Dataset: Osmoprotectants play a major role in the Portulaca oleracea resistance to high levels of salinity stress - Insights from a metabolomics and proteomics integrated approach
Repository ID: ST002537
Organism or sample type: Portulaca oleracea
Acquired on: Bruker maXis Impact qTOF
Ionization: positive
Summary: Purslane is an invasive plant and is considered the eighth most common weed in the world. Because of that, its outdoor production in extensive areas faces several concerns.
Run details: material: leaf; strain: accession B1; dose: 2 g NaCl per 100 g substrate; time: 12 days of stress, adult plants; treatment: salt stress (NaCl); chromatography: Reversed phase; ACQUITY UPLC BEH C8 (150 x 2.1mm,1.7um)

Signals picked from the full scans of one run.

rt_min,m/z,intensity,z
7.25,490.857,7.2e2,-
7.26,758.882,1.3e3,-
7.26,429.371,8.9e2,-
7.26,383.364,8.5e2,-
7.26,684.198,7.9e2,-
7.27,372.318,1.4e3,-
7.27,417.263,9.7e2,-
7.27,681.491,9.6e2,-
7.27,431.239,7.8e2,-
7.28,344.227,1.0e3,-
7.28,299.872,8.6e2,-
7.29,739.535,1.1e3,-
7.30,809.576,1.2e3,-
7.30,306.894,9.0e2,-
7.30,290.182,8.3e2,-
7.31,797.242,8.2e2,3
7.31,662.147,8.0e2,-
7.32,778.229,1.1e3,-
7.32,1100.282,7.2e2,-
7.33,345.133,9.4e2,-
7.33,512.413,7.9e2,-
7.33,913.662,7.8e2,-
7.33,700.505,7.6e2,3
7.34,308.192,8.8e2,-
7.34,353.267,7.2e2,-
7.36,810.076,9.3e2,-
7.36,781.056,7.8e2,-
7.36,341.303,7.4e2,-
7.38,925.658,1.1e3,-
7.39,983.701,1.1e3,-
7.39,751.533,7.6e2,-
7.39,430.911,1.1e3,-
7.39,324.151,1.1e3,-
7.40,867.616,9.5e2,-
7.40,345.136,8.0e2,-
7.40,331.923,7.3e2,-
7.41,869.673,1.0e3,-
7.41,461.361,9.3e2,-
7.41,433.329,8.8e2,-
7.42,896.638,8.6e2,-
